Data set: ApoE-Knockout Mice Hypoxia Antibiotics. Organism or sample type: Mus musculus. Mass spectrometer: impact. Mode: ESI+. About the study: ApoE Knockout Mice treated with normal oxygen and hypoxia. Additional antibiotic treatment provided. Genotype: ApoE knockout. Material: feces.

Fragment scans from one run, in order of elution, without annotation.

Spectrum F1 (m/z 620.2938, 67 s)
125.9909 (0.06), 247.9325 (0.05), 269.9361 (0.04), 274.9329 (0.04),
287.9462 (0.05), 289.9425 (0.09), 290.9269 (0.07), 291.9395 (0.04),
292.9221 (0.04), 309.9500 (0.05), 311.9470 (0.06), 329.9577 (0.05),
331.9520 (0.15), 333.9485 (0.04), 349.9634 (0.07), 351.9592 (0.10),
353.9554 (0.06), 354.9429 (0.05), 373.9660 (0.04), 391.9739 (0.04),
393.9695 (0.29), 395.9654 (0.04), 413.9761 (0.16), 415.9713 (0.16),
416.9552 (0.06), 455.9877 (0.25), 457.9800 (0.08), 475.9925 (0.27),
477.9887 (0.39), 478.9855 (0.05), 495.9976 (0.04), 540.0052 (1.00),
541.0095 (0.12), 558.0165 (0.36), 559.0164 (0.05), 602.0209 (0.05)

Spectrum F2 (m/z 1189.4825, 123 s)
337.2521 (0.11), 338.2563 (0.04), 460.2506 (0.07), 462.2669 (1.00),
463.2692 (0.25), 464.2658 (0.05), 478.2611 (0.19), 479.2652 (0.06),
480.2769 (0.72), 481.2798 (0.20), 482.2768 (0.05), 496.2701 (0.08),
498.2874 (0.66), 499.2903 (0.17), 500.2908 (0.04), 514.2821 (0.14),
515.2828 (0.04), 516.2979 (0.16), 517.3000 (0.03), 1011.5609 (0.04),
1013.5742 (0.10), 1014.5798 (0.06), 1029.5697 (0.06), 1030.5765 (0.04),
1031.5870 (0.12), 1032.5895 (0.07), 1109.5271 (0.03), 1111.5439 (0.09),
1112.5437 (0.05)

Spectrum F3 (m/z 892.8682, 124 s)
319.2415 (0.04), 337.2512 (0.19), 338.2554 (0.05), 460.2493 (0.04),
462.2665 (1.00), 463.2692 (0.29), 464.2680 (0.08), 478.2605 (0.08),
479.2631 (0.03), 480.2767 (0.44), 481.2784 (0.09), 498.2868 (0.25),
499.2888 (0.08), 516.2971 (0.05)

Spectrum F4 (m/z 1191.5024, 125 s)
337.2520 (0.12), 462.2665 (1.00), 463.2691 (0.30), 464.2674 (0.09),
480.2769 (0.71), 481.2798 (0.21), 482.2780 (0.05), 498.2872 (0.63),
499.2908 (0.22), 500.2893 (0.05), 516.2972 (0.14), 517.2988 (0.05),
1013.5765 (0.10), 1014.5790 (0.08), 1015.5778 (0.04), 1031.5863 (0.12),
1032.5912 (0.08), 1033.5897 (0.04), 1093.5327 (0.04), 1111.5449 (0.10),
1112.5490 (0.05)

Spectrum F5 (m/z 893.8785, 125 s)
208.0625 (0.03), 319.2420 (0.05), 337.2523 (0.20), 338.2567 (0.05),
462.2665 (1.00), 463.2691 (0.29), 464.2682 (0.08), 480.2759 (0.37),
481.2784 (0.14), 482.2764 (0.03), 498.2859 (0.22), 499.2887 (0.08),
500.2900 (0.03), 516.2952 (0.04)

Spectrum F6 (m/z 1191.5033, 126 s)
337.2511 (0.13), 338.2559 (0.04), 462.2667 (1.00), 463.2689 (0.36),
464.2654 (0.08), 480.2764 (0.73), 481.2799 (0.19), 482.2758 (0.06),
498.2870 (0.69), 499.2908 (0.19), 500.2868 (0.04), 516.2967 (0.13),
517.3034 (0.04), 1013.5762 (0.10), 1014.5749 (0.07), 1031.5878 (0.11),
1032.5905 (0.08), 1033.5930 (0.03), 1093.5345 (0.03), 1111.5449 (0.07),
1112.5466 (0.04), 1113.5457 (0.03)

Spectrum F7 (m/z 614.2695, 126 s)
126.0202 (0.09), 159.1156 (0.04), 199.1475 (0.07), 208.0625 (0.12),
209.1317 (0.04), 213.1622 (0.04), 227.1423 (0.10), 227.1774 (0.04),
241.1937 (0.03), 319.2410 (0.14), 337.2515 (0.36), 338.2548 (0.12),
462.2654 (1.00), 463.2690 (0.29), 464.2661 (0.08), 480.2758 (0.18),
481.2796 (0.06), 498.2873 (0.05)

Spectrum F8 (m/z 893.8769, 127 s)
126.0209 (0.03), 208.0635 (0.07), 319.2460 (0.04), 337.2509 (0.24),
338.2558 (0.06), 462.2657 (1.00), 463.2696 (0.24), 464.2675 (0.08),
480.2755 (0.49), 481.2791 (0.14), 482.2802 (0.06), 498.2855 (0.24),
499.2874 (0.12), 500.2934 (0.04), 516.2997 (0.04)

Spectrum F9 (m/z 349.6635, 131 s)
105.0694 (0.33), 107.0826 (0.43), 119.0833 (0.50), 124.0762 (1.00),
126.0218 (0.37), 133.1003 (0.43), 147.0792 (0.59), 147.1158 (0.39),
149.0964 (0.28), 157.1006 (0.43), 159.1146 (0.46), 162.0920 (0.59),
169.0987 (0.33), 171.1140 (0.34), 173.0963 (0.28), 175.1086 (0.30),
180.1024 (0.43), 183.1150 (0.46), 187.1109 (0.33), 197.0952 (0.34),
197.1295 (0.39), 209.1312 (0.29), 211.1480 (0.30), 213.1648 (0.34),
224.0894 (0.32), 224.1278 (0.34), 225.1358 (0.55), 225.1606 (0.52),
251.1784 (0.33), 267.1724 (0.49), 269.1908 (0.29), 285.1831 (0.49),
297.1810 (0.50), 315.1914 (0.54), 325.1524 (0.35), 331.1885 (0.30)

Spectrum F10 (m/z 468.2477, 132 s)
109.1021 (0.06), 120.0784 (0.05), 126.0208 (0.09), 136.0781 (0.05),
146.0568 (0.07), 147.1171 (0.05), 153.0632 (0.05), 159.1169 (0.07),
164.0705 (0.07), 168.0671 (0.08), 180.1018 (1.00), 182.1008 (0.06),
187.1115 (0.06), 192.0956 (0.05), 197.1324 (0.05), 199.1777 (0.16),
207.1154 (0.07), 210.1371 (0.05), 211.1467 (0.05), 227.1735 (0.05),
243.1757 (0.06), 247.1680 (0.08), 271.2021 (0.08), 273.1855 (0.06),
284.1372 (0.05), 285.1622 (0.12), 287.1992 (0.07), 301.1529 (0.07),
303.1725 (0.08), 343.1656 (0.15), 344.1739 (0.19), 345.1408 (0.19),
345.1783 (0.14), 346.1473 (0.06), 347.1623 (0.09), 466.2854 (0.08)

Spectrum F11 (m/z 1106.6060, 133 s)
343.1649 (0.18), 344.1687 (0.11), 466.2292 (0.04), 467.2431 (0.10),
468.2475 (0.05), 469.2539 (0.08), 512.2686 (0.05), 591.3170 (1.00),
592.3206 (0.41), 593.3312 (0.96), 594.3343 (0.39), 595.3429 (0.13)

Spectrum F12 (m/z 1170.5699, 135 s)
303.1679 (0.05), 337.2461 (0.04), 343.1656 (0.14), 344.1680 (0.05),
462.2606 (0.07), 464.2816 (0.12), 465.2886 (0.05), 467.2446 (0.06),
469.2634 (0.05), 480.2782 (0.08), 481.2787 (0.04), 482.2831 (0.03),
498.2867 (0.06), 538.2757 (0.04), 543.2874 (0.03), 589.2999 (0.03),
591.3154 (1.00), 592.2387 (0.04), 592.3214 (0.37), 593.3304 (0.54),
594.3364 (0.18), 595.3372 (0.07), 596.3439 (0.05), 655.2896 (0.03),
657.3110 (0.03)

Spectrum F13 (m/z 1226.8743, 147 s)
337.2517 (0.04), 355.2636 (0.71), 356.2665 (0.14), 373.2396 (0.03),
373.2743 (1.00), 374.2771 (0.21), 391.2839 (0.16), 392.2868 (0.04),
817.5813 (0.05), 818.5837 (0.03)

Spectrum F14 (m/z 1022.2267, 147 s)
337.2516 (0.07), 355.2628 (0.90), 356.2657 (0.19), 373.2733 (1.00),
374.2766 (0.24), 375.2789 (0.03), 391.2836 (0.13), 392.2867 (0.04)

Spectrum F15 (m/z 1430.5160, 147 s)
337.2515 (0.04), 355.2627 (0.48), 356.2654 (0.13), 373.2734 (1.00),
374.2762 (0.25), 375.2790 (0.04), 391.2830 (0.22), 392.2865 (0.06),
409.2938 (0.05), 817.5801 (0.14), 818.5827 (0.08)

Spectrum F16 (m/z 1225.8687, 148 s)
337.2518 (0.06), 355.2637 (0.70), 356.2663 (0.15), 373.2746 (1.00),
374.2771 (0.30), 375.2792 (0.03), 391.2839 (0.20), 392.2866 (0.04),
817.5812 (0.04)

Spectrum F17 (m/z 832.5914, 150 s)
271.1674 (0.05), 325.2527 (0.03), 335.2353 (0.08), 336.2401 (0.03),
353.2463 (0.50), 354.2501 (0.15), 355.2587 (0.08), 371.2578 (0.67),
372.2603 (0.18), 373.2703 (0.11), 389.2679 (1.00), 390.2707 (0.26),
391.2752 (0.06), 407.2780 (0.79), 408.2816 (0.20), 409.2871 (0.04),
424.3048 (0.09), 425.3008 (0.03), 429.2602 (0.38), 430.2616 (0.07)

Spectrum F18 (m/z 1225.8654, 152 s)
337.2521 (0.04), 355.2633 (0.45), 356.2662 (0.11), 373.2739 (1.00),
374.2768 (0.20), 391.2844 (0.81), 392.2873 (0.18), 817.5801 (0.11),
818.5842 (0.05)

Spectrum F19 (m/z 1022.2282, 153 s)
337.2516 (0.07), 355.2629 (0.64), 356.2663 (0.15), 373.2736 (1.00),
374.2768 (0.22), 375.2788 (0.03), 391.2838 (0.67), 392.2865 (0.14),
817.5806 (0.04)

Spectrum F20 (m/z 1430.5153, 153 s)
337.2515 (0.05), 355.2625 (0.45), 356.2660 (0.16), 373.2731 (1.00),
374.2764 (0.28), 375.2790 (0.04), 391.2836 (0.95), 392.2861 (0.29),
393.2881 (0.05), 817.5802 (0.19), 818.5824 (0.11)

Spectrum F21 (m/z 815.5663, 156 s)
353.2471 (0.07), 355.2629 (0.31), 356.2656 (0.07), 371.2573 (0.05),
373.2736 (1.00), 374.2763 (0.17), 389.2677 (0.05)

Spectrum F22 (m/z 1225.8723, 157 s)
355.2638 (0.37), 356.2667 (0.09), 373.2747 (1.00), 373.9091 (0.07),
374.2780 (0.81), 375.2797 (0.09), 391.2841 (0.18), 392.2868 (0.04),
799.5713 (0.14), 800.5738 (0.06), 817.5825 (0.29), 818.5858 (0.21),
819.5867 (0.04)

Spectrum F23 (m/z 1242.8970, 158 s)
355.2631 (0.09), 373.2749 (1.00), 374.2776 (0.27), 391.2841 (0.11),
426.3214 (0.36), 427.3243 (0.08), 431.2764 (0.03), 799.5717 (0.05),
817.5826 (0.30), 818.5858 (0.14), 819.5862 (0.03)

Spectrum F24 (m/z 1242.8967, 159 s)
355.2628 (0.30), 356.2670 (0.07), 373.2738 (1.00), 374.2771 (0.23),
391.2835 (0.11), 426.3211 (0.55), 427.3243 (0.14), 431.2769 (0.11),
799.5704 (0.04), 817.5803 (0.27), 818.5845 (0.14), 819.5878 (0.03)

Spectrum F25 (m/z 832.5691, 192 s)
155.0112 (0.03), 216.0629 (0.07), 268.2650 (0.06), 299.2577 (1.00),
300.2604 (0.19), 301.2666 (0.03), 357.2766 (0.09), 358.2831 (0.04),
379.2215 (0.11), 401.3430 (0.04), 422.2662 (0.21), 423.2689 (0.05),
440.2758 (0.55), 441.2792 (0.13)

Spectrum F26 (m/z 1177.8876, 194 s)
339.2685 (0.11), 357.2800 (1.00), 357.8998 (0.04), 358.2828 (0.58),
359.2848 (0.05), 375.2896 (0.38), 376.2924 (0.08), 393.2989 (0.04),
767.5808 (0.04), 785.5928 (0.26), 786.5956 (0.14)

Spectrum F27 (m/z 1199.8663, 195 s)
413.2656 (0.56), 414.2691 (0.20), 415.2809 (1.00), 416.2849 (0.25),
417.2831 (0.04), 433.2914 (0.29), 434.2967 (0.06), 807.5730 (0.10),
808.5765 (0.06)

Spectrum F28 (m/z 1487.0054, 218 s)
104.1063 (0.10), 184.0730 (0.10), 478.3292 (0.03), 496.3398 (1.00),
497.3434 (0.25), 498.3455 (0.04), 991.6718 (0.44), 992.6761 (0.24),
993.6776 (0.07)

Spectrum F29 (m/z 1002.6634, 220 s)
104.1061 (0.37), 105.1092 (0.09), 184.0726 (0.37), 185.0768 (0.04),
459.2478 (0.27), 460.2503 (0.09), 478.3271 (0.11), 479.3443 (0.03),
496.3399 (1.00), 497.3421 (0.31), 498.3496 (0.07), 508.3349 (0.07),
510.3599 (0.06), 518.3199 (0.61), 519.3255 (0.25), 520.3253 (0.05),
600.4382 (0.04), 763.4733 (0.04), 991.6722 (0.08), 992.6729 (0.07),
993.6710 (0.05)

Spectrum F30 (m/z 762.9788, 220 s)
86.0984 (0.05), 98.9791 (0.03), 104.1060 (0.25), 105.1080 (0.05),
125.0007 (0.08), 184.0722 (1.00), 185.0755 (0.11), 186.0752 (0.05),
269.7830 (0.03), 287.1404 (0.03), 300.1684 (0.03), 314.2792 (0.04),
424.6703 (0.03), 452.2290 (0.03), 459.2456 (0.20), 460.2529 (0.08),
478.2881 (0.03), 478.3476 (0.04), 479.3325 (0.06), 515.3097 (0.04),
518.3166 (0.12), 519.2658 (0.03), 519.3202 (0.07), 520.3132 (0.04),
555.1826 (0.05), 618.2514 (0.03), 750.3596 (0.03)

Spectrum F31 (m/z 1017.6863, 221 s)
104.1056 (0.10), 184.0730 (1.00), 185.0775 (0.07), 459.2496 (0.04),
478.3261 (0.04), 496.3395 (0.48), 497.3412 (0.11), 498.3449 (0.04),
518.3217 (0.04), 522.3539 (0.38), 523.3564 (0.10), 524.3622 (0.03),
544.3361 (0.06), 1017.6837 (0.10)

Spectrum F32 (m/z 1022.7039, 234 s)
104.1055 (0.22), 146.9782 (0.04), 184.0717 (0.08), 339.2912 (0.04),
485.1733 (0.03), 485.2636 (0.34), 486.2664 (0.09), 510.3545 (0.09),
511.3593 (0.06), 520.5057 (0.05), 522.3559 (0.04), 544.3352 (1.00),
545.3407 (0.35), 546.3439 (0.11)

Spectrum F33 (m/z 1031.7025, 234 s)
97.0942 (0.05), 104.0854 (0.07), 104.1053 (0.39), 105.1128 (0.04),
184.0731 (0.82), 185.0722 (0.05), 205.0881 (0.04), 226.1141 (0.05),
262.0869 (0.05), 473.2633 (0.07), 485.2648 (0.06), 486.2147 (0.05),
492.3398 (0.05), 504.3375 (0.15), 505.3211 (0.07), 510.2604 (0.06),
510.3557 (0.52), 511.3535 (0.23), 512.3485 (0.05), 522.2684 (0.05),
522.3547 (1.00), 523.3584 (0.14), 524.3519 (0.07), 532.3400 (0.14),
533.2247 (0.07), 533.3478 (0.05), 544.3419 (0.21), 545.3339 (0.05),
546.3160 (0.05), 547.3140 (0.05), 547.3480 (0.07), 556.2953 (0.05),
636.6055 (0.05), 950.5717 (0.07), 985.8745 (0.05), 1031.7046 (0.23)

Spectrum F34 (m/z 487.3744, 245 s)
111.0385 (0.06), 111.1119 (0.08), 126.0544 (0.05), 133.1013 (0.06),
149.0899 (0.05), 151.0806 (0.06), 157.1021 (0.06), 165.0910 (0.06),
169.0238 (0.07), 177.1554 (0.06), 184.0720 (0.05), 201.1573 (0.05),
203.1079 (0.05), 217.1143 (0.06), 219.1407 (0.06), 229.1214 (0.04),
237.0992 (0.06), 243.1690 (0.06), 245.0544 (0.08), 254.8484 (0.06),
264.8018 (0.05), 269.2305 (0.05), 285.1967 (0.08), 293.2533 (0.09),
323.2528 (0.06), 337.2705 (0.04), 343.3129 (0.09), 388.3203 (0.04),
398.1410 (0.06), 426.1901 (0.06), 431.2984 (0.04), 439.2163 (0.05),
440.0399 (0.05), 452.2629 (0.06), 453.2375 (0.07), 487.3740 (1.00)

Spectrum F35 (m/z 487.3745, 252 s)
104.1018 (0.03), 126.0902 (0.03), 136.1141 (0.04), 147.1076 (0.03),
177.1157 (0.03), 185.2369 (0.03), 193.0419 (0.02), 197.1359 (0.03),
213.1567 (0.03), 216.9736 (0.03), 221.2003 (0.03), 223.1445 (0.03),
225.1210 (0.03), 234.1312 (0.06), 244.0891 (0.03), 257.0882 (0.03),
257.2255 (0.03), 261.9998 (0.03), 287.1067 (0.03), 289.1677 (0.03),
295.1627 (0.03), 299.2376 (0.03), 317.2198 (0.03), 321.2709 (0.03),
358.1644 (0.03), 415.2619 (0.02), 433.2140 (0.02), 434.0951 (0.03),
435.2368 (0.03), 445.2636 (0.02), 451.2657 (0.02), 469.2371 (0.02),
469.3562 (0.02), 471.2065 (0.03), 485.3544 (0.03), 487.3763 (1.00)

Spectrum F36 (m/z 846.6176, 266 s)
86.0947 (0.04), 104.1057 (0.45), 105.1087 (0.05), 146.9810 (0.08),
282.2797 (0.03), 341.3018 (0.05), 487.2784 (0.82), 488.2843 (0.23),
489.2835 (0.03), 546.3513 (1.00), 547.3542 (0.31), 548.3553 (0.08)

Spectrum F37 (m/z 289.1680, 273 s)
106.0620 (0.09), 107.0563 (0.07), 117.0542 (0.07), 125.0725 (0.08),
126.0074 (0.07), 128.9844 (0.07), 144.0895 (0.06), 154.9950 (0.07),
156.0904 (0.07), 167.0751 (0.06), 180.0804 (0.05), 181.0516 (0.07),
181.0849 (0.04), 182.0945 (0.11), 183.1051 (0.14), 197.1088 (0.41),
198.1140 (1.00), 199.1154 (0.24), 200.1188 (0.07), 214.1199 (0.07),
287.1491 (0.05), 289.1647 (0.10)

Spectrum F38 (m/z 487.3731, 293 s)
93.0672 (0.05), 110.0085 (0.05), 154.0618 (0.09), 169.0984 (0.04),
181.0973 (0.06), 182.0552 (0.05), 187.1144 (0.05), 197.0806 (0.17),
203.1449 (0.05), 269.1783 (0.07), 272.2067 (0.05), 281.2255 (0.05),
321.2796 (0.09), 339.2635 (0.04), 469.3647 (0.03), 485.2888 (0.03),
485.3592 (0.12), 487.3711 (1.00)

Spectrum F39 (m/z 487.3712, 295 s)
85.0631 (0.06), 95.0797 (0.05), 135.1099 (0.04), 140.0710 (0.04),
143.0850 (0.05), 146.0732 (0.06), 151.0757 (0.05), 160.1216 (0.05),
169.0844 (0.04), 177.1713 (0.05), 184.0786 (0.06), 190.0870 (0.04),
196.1194 (0.06), 197.0787 (0.11), 218.0895 (0.04), 221.2180 (0.04),
249.1048 (0.04), 257.1519 (0.04), 315.8804 (0.05), 321.2752 (0.09),
322.2367 (0.04), 357.3206 (0.06), 432.2547 (0.05), 450.2492 (0.05),
466.1052 (0.05), 469.3730 (0.06), 484.3496 (0.06), 484.3895 (0.06),
485.3630 (0.11), 487.3657 (1.00)

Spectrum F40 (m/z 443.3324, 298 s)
115.0505 (0.05), 133.1013 (0.05), 135.1191 (0.05), 137.1354 (0.04),
148.0122 (0.05), 161.1353 (0.04), 165.0908 (0.10), 176.9932 (0.08),
197.1351 (0.06), 205.1564 (0.04), 205.2020 (0.05), 225.9523 (0.04),
231.1454 (0.05), 261.1076 (0.05), 312.1927 (0.05), 441.2938 (0.04),
443.3331 (1.00)
